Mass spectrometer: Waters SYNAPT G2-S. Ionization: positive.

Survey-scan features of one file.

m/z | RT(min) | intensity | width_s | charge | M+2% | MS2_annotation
853.648 | 14.10 | 1.6e3 | 40 | - | - |
367.334 | 14.13 | 1.7e4 | 94 | 1 | - | C27H43+
592.496 | 14.13 | 8.1e3 | 50 | 1 | - |
812.618 | 14.13 | 6.1e3 | 39 | - | - |
479.371 | 14.13 | 4.5e3 | 48 | - | - |
731.503 | 14.13 | 4.0e3 | 79 | - | - |
642.516 | 14.13 | 3.8e3 | 72 | 1 | - |
741.489 | 14.13 | 3.1e3 | 52 | 1 | - |
761.550 | 14.13 | 3.1e3 | 104 | - | - |
972.677 | 14.13 | 2.7e3 | 79 | - | - |
729.526 | 14.13 | 2.6e3 | 103 | - | - |
875.560 | 14.13 | 2.5e3 | 55 | - | - |
825.546 | 14.13 | 2.3e3 | 68 | - | - |
701.495 | 14.13 | 2.2e3 | 108 | - | - |
539.444 | 14.13 | 2.0e3 | 30 | - | - |
788.532 | 14.13 | 1.9e3 | 38 | - | - |
787.605 | 14.13 | 1.8e3 | 35 | - | - |
863.581 | 14.13 | 1.8e3 | 16 | - | - |
651.480 | 14.13 | 1.7e3 | 30 | - | - |
338.340 | 14.19 | 1.2e4 | 20 | 1 | - |
670.607 | 14.19 | 6.1e3 | 104 | 1 | - |
801.544 | 14.19 | 4.6e3 | 144 | - | - |
661.434 | 14.19 | 3.1e3 | 24 | - | - |
757.463 | 14.19 | 2.7e3 | 48 | - | - |
811.566 | 14.19 | 2.6e3 | 102 | - | - |
787.501 | 14.19 | 2.5e3 | 12 | - | - |
451.266 | 14.19 | 2.2e3 | 26 | - | - |
749.520 | 14.19 | 2.1e3 | 18 | - | - |
757.514 | 14.19 | 2.0e3 | 32 | - | - |
850.632 | 14.19 | 1.9e3 | 14 | - | - |
925.630 | 14.19 | 1.9e3 | 20 | - | - |
822.559 | 14.19 | 1.8e3 | 23 | - | - |
813.523 | 14.19 | 1.7e3 | 20 | - | - |
733.473 | 14.19 | 1.6e3 | 23 | - | - |
816.550 | 14.19 | 1.5e3 | 18 | - | - |
668.506 | 14.22 | 8.4e3 | 26 | 1 | 25 |
724.532 | 14.22 | 8.2e3 | 30 | 1 | - |
673.463 | 14.22 | 7.8e3 | 28 | 1 | - |
901.578 | 14.22 | 5.0e3 | 31 | - | - |
778.583 | 14.22 | 3.1e3 | 42 | - | - |
817.514 | 14.22 | 3.0e3 | 56 | - | - |
843.529 | 14.22 | 3.0e3 | 18 | - | - |
872.577 | 14.22 | 2.7e3 | 19 | - | - |
805.518 | 14.22 | 2.7e3 | 16 | - | - |
829.516 | 14.22 | 2.5e3 | 22 | - | - |
1001.630 | 14.22 | 2.3e3 | 22 | - | - |
802.586 | 14.22 | 2.2e3 | 66 | - | - |
677.493 | 14.22 | 1.5e3 | 35 | - | - |
689.436 | 14.26 | 9.9e3 | 18 | 1 | 19 |
597.446 | 14.26 | 8.3e3 | 34 | 1 | - |
631.487 | 14.26 | 8.0e3 | 59 | 1 | - |
613.419 | 14.26 | 7.7e3 | 28 | 1 | 19 |
845.554 | 14.26 | 7.1e3 | 38 | - | - |
395.241 | 14.26 | 6.6e3 | 30 | 1 | - |
829.527 | 14.26 | 4.0e3 | 68 | - | - |
684.537 | 14.26 | 4.0e3 | 14 | 1 | - |
819.532 | 14.26 | 3.9e3 | 20 | - | - |
623.484 | 14.26 | 3.7e3 | 38 | 1 | - |
747.475 | 14.26 | 3.6e3 | 28 | - | - |
620.528 | 14.26 | 2.7e3 | 112 | - | - |
735.532 | 14.26 | 2.7e3 | 34 | - | - |
840.647 | 14.26 | 2.7e3 | 52 | - | - |
888.565 | 14.26 | 2.4e3 | 38 | - | - |
861.542 | 14.26 | 2.2e3 | 76 | - | - |
696.537 | 14.26 | 2.2e3 | 8 | - | - |
831.522 | 14.26 | 2.1e3 | 26 | - | - |
801.495 | 14.26 | 2.0e3 | 40 | - | - |
838.634 | 14.26 | 1.9e3 | 16 | - | - |
927.639 | 14.26 | 1.8e3 | 18 | - | - |
848.613 | 14.26 | 1.8e3 | 20 | - | - |
656.506 | 14.30 | 3.7e4 | 22 | 1 | 12 |
677.436 | 14.30 | 1.9e4 | 22 | 1 | 23 |
661.459 | 14.30 | 1.7e4 | 24 | 1 | 42 |
467.371 | 14.30 | 1.7e4 | 102 | 1 | - |
745.463 | 14.30 | 8.1e3 | 22 | 1 | - |
383.241 | 14.30 | 7.9e3 | 36 | 1 | - |
645.466 | 14.30 | 7.6e3 | 29 | 1 | - |
861.580 | 14.30 | 5.5e3 | 43 | 1 | - |
665.471 | 14.30 | 3.9e3 | 24 | 1 | - |
873.543 | 14.30 | 3.7e3 | 20 | - | - |
759.572 | 14.30 | 3.5e3 | 46 | - | - |
992.686 | 14.30 | 3.1e3 | 62 | 1 | - |
686.580 | 14.30 | 3.0e3 | 62 | 1 | - |
883.586 | 14.30 | 3.0e3 | 118 | - | - |
827.566 | 14.30 | 3.0e3 | 11 | - | - |
660.566 | 14.30 | 2.9e3 | 48 | - | - |
785.495 | 14.30 | 2.7e3 | 32 | - | - |
889.575 | 14.30 | 2.7e3 | 34 | 1 | - |
750.545 | 14.30 | 2.7e3 | 56 | - | - |
849.546 | 14.30 | 2.6e3 | 56 | - | - |
777.544 | 14.30 | 2.3e3 | 132 | - | - |
845.513 | 14.30 | 2.2e3 | 38 | - | - |
771.480 | 14.30 | 2.1e3 | 16 | - | - |
759.474 | 14.30 | 1.9e3 | 28 | - | - |
701.433 | 14.30 | 1.5e3 | 11 | - | - |
561.448 | 14.30 | 1.5e3 | 46 | - | - |
833.550 | 14.33 | 2.3e4 | 27 | 1 | - |
605.474 | 14.33 | 1.4e4 | 60 | 1 | - |
644.592 | 14.33 | 6.3e3 | 94 | - | - |
729.487 | 14.33 | 5.9e3 | 34 | 1 | - |
682.521 | 14.33 | 5.7e3 | 22 | 1 | - |
777.581 | 14.33 | 5.5e3 | 40 | - | - |
885.604 | 14.33 | 4.7e3 | 33 | - | - |
687.474 | 14.33 | 4.2e3 | 29 | - | - |
813.623 | 14.33 | 3.7e3 | 34 | - | - |
439.376 | 14.33 | 3.3e3 | 68 | - | - |
803.500 | 14.33 | 3.0e3 | 12 | - | - |
847.566 | 14.33 | 3.0e3 | 32 | - | - |
745.519 | 14.33 | 2.8e3 | 90 | - | - |
815.502 | 14.33 | 2.5e3 | 24 | - | - |
752.558 | 14.33 | 2.2e3 | 12 | - | - |
885.541 | 14.33 | 2.1e3 | 32 | - | - |
535.396 | 14.33 | 2.1e3 | 114 | - | - |
182.190 | 14.33 | 1.9e3 | 8 | - | - |
763.497 | 14.33 | 1.7e3 | 20 | - | - |
649.497 | 14.37 | 5.0e3 | 62 | 1 | - |
987.654 | 14.37 | 4.8e3 | 57 | 1 | - |
869.554 | 14.37 | 4.1e3 | 22 | - | - |
703.451 | 14.37 | 3.9e3 | 22 | 1 | - |
843.537 | 14.37 | 3.8e3 | 13 | - | - |
715.452 | 14.37 | 2.1e3 | 14 | - | - |
967.628 | 14.37 | 2.0e3 | 17 | - | - |
1015.697 | 14.37 | 1.9e3 | 30 | - | - |
748.480 | 14.37 | 1.7e3 | 20 | - | - |
633.446 | 14.43 | 2.7e4 | 24 | 1 | 15 |
817.575 | 14.43 | 2.4e4 | 31 | 1 | - |
649.420 | 14.43 | 1.7e4 | 25 | 1 | 24 |
871.568 | 14.43 | 8.0e3 | 22 | - | - |
647.481 | 14.43 | 7.5e3 | 43 | - | - |
975.703 | 14.43 | 7.4e3 | 55 | - | - |
989.665 | 14.43 | 7.4e3 | 24 | 1 | - |
829.575 | 14.43 | 6.9e3 | 81 | 1 | - |
859.569 | 14.43 | 6.6e3 | 16 | 1 | - |
991.680 | 14.43 | 5.9e3 | 31 | - | - |
841.574 | 14.43 | 4.7e3 | 59 | - | - |
671.482 | 14.43 | 3.5e3 | 41 | - | - |
846.611 | 14.43 | 3.2e3 | 45 | - | - |
836.563 | 14.43 | 2.9e3 | 19 | - | - |
902.579 | 14.43 | 2.7e3 | 33 | - | - |
874.598 | 14.43 | 2.4e3 | 69 | - | - |
973.687 | 14.46 | 6.9e3 | 24 | 1 | - |
843.592 | 14.46 | 5.7e3 | 38 | 1 | - |
971.671 | 14.46 | 4.9e3 | 88 | - | - |
1191.293 | 14.46 | 4.2e3 | 16 | 2 | - |
769.534 | 14.46 | 2.7e3 | 12 | - | - |
699.478 | 14.46 | 2.6e3 | 25 | - | - |
828.563 | 14.46 | 2.2e3 | 118 | - | - |
953.436 | 14.50 | 1.7e4 | 18 | - | - |
953.503 | 14.50 | 1.6e4 | 18 | - | - |
953.369 | 14.50 | 1.5e4 | 16 | - | - |
1021.681 | 14.50 | 1.4e4 | 18 | - | - |
893.971 | 14.50 | 1.3e4 | 13 | - | - |
1099.963 | 14.50 | 1.3e4 | 9 | - | - |
894.096 | 14.50 | 1.3e4 | 16 | - | - |
1100.041 | 14.50 | 1.3e4 | 9 | - | - |
1021.538 | 14.50 | 1.3e4 | 18 | - | - |
1021.610 | 14.50 | 1.3e4 | 18 | - | - |
1021.397 | 14.50 | 1.3e4 | 18 | - | - |
1021.467 | 14.50 | 1.2e4 | 18 | - | - |
1100.196 | 14.50 | 1.0e4 | 9 | - | - |
1100.116 | 14.50 | 1.0e4 | 9 | - | - |
953.302 | 14.50 | 1.0e4 | 18 | 3 | - |
1099.886 | 14.50 | 1.0e4 | 16 | - | - |
1021.753 | 14.50 | 9.8e3 | 16 | - | - |
953.235 | 14.50 | 9.7e3 | 18 | 3 | - |
894.034 | 14.50 | 9.6e3 | 22 | - | - |
953.704 | 14.50 | 9.5e3 | 20 | - | - |
1099.809 | 14.50 | 9.3e3 | 12 | - | - |
1021.325 | 14.50 | 9.1e3 | 16 | 2 | - |
1191.541 | 14.50 | 8.7e3 | 12 | - | - |
953.766 | 14.50 | 8.0e3 | 18 | - | - |
1099.736 | 14.50 | 8.0e3 | 9 | - | - |
894.159 | 14.50 | 7.8e3 | 18 | - | - |
1191.375 | 14.50 | 7.6e3 | 9 | 3 | - |
1191.459 | 14.50 | 7.4e3 | 16 | 3 | - |
1099.653 | 14.50 | 5.6e3 | 16 | - | - |
953.165 | 14.50 | 5.5e3 | 18 | - | - |
953.839 | 14.50 | 5.2e3 | 18 | - | - |
1021.185 | 14.50 | 5.1e3 | 13 | - | - |
1100.348 | 14.50 | 5.1e3 | 18 | - | - |
98.961 | 14.54 | 2.3e4 | 10 | - | - |
139.987 | 14.54 | 1.3e4 | 10 | - | - |
893.907 | 14.54 | 1.2e4 | 15 | - | - |
893.785 | 14.54 | 9.6e3 | 20 | 2 | - |
893.720 | 14.54 | 8.9e3 | 20 | 2 | - |
100.956 | 14.54 | 8.2e3 | 10 | - | - |
892.847 | 14.54 | 7.8e3 | 13 | - | - |
867.591 | 14.54 | 4.5e3 | 13 | - | - |
793.585 | 14.54 | 3.8e3 | 11 | - | - |
843.730 | 14.54 | 3.3e3 | 17 | - | - |
840.500 | 14.54 | 3.3e3 | 18 | - | - |
893.163 | 14.54 | 3.3e3 | 13 | - | - |
894.405 | 14.54 | 2.9e3 | 13 | - | - |
843.031 | 14.54 | 2.9e3 | 21 | - | - |
840.612 | 14.54 | 2.5e3 | 30 | - | - |
871.593 | 14.54 | 2.5e3 | 32 | - | - |
893.913 | 14.58 | 1.2e4 | 20 | - | - |
841.618 | 14.58 | 9.9e3 | 16 | - | - |
841.266 | 14.58 | 9.3e3 | 16 | - | - |
1021.392 | 14.58 | 6.9e3 | 20 | - | - |
753.031 | 14.58 | 6.6e3 | 18 | - | - |
841.738 | 14.58 | 5.3e3 | 15 | - | - |
752.926 | 14.58 | 5.1e3 | 16 | - | - |
794.919 | 14.58 | 4.9e3 | 15 | - | - |
893.036 | 14.58 | 4.9e3 | 13 | - | - |
892.719 | 14.58 | 4.9e3 | 13 | - | - |
894.220 | 14.58 | 4.9e3 | 16 | - | - |
840.448 | 14.58 | 4.0e3 | 16 | - | - |
840.212 | 14.58 | 3.5e3 | 16 | - | - |
892.790 | 14.58 | 3.5e3 | 22 | - | - |
752.869 | 14.58 | 3.3e3 | 20 | - | - |
792.641 | 14.58 | 2.9e3 | 18 | - | - |
793.864 | 14.58 | 2.5e3 | 15 | - | - |
893.847 | 14.62 | 1.2e4 | 20 | - | - |
841.326 | 14.62 | 1.2e4 | 20 | - | - |
841.443 | 14.62 | 1.1e4 | 18 | - | - |
841.502 | 14.62 | 1.1e4 | 17 | - | - |
841.386 | 14.62 | 1.1e4 | 18 | - | - |
794.808 | 14.62 | 9.6e3 | 18 | - | - |
841.562 | 14.62 | 9.6e3 | 18 | - | - |
794.585 | 14.62 | 8.7e3 | 15 | - | - |
794.640 | 14.62 | 8.4e3 | 15 | - | - |
794.752 | 14.62 | 8.3e3 | 22 | - | - |
794.699 | 14.62 | 8.1e3 | 17 | - | - |
841.205 | 14.62 | 7.8e3 | 13 | - | - |
793.752 | 14.62 | 6.0e3 | 18 | - | - |
752.976 | 14.62 | 5.5e3 | 13 | - | - |
841.147 | 14.62 | 5.1e3 | 11 | - | - |
793.640 | 14.62 | 4.9e3 | 13 | - | - |
793.809 | 14.62 | 4.3e3 | 20 | - | - |
892.910 | 14.62 | 4.2e3 | 18 | - | - |
840.267 | 14.62 | 4.0e3 | 13 | - | - |
752.082 | 14.62 | 3.9e3 | 11 | - | - |
793.692 | 14.62 | 3.8e3 | 13 | - | - |
794.529 | 14.68 | 7.1e3 | 15 | 3 | - |
841.678 | 14.68 | 6.3e3 | 15 | - | - |
893.659 | 14.68 | 5.0e3 | 20 | - | - |
794.980 | 14.68 | 4.2e3 | 20 | - | - |
840.385 | 14.68 | 4.0e3 | 15 | - | - |
753.081 | 14.72 | 3.8e3 | 15 | - | - |
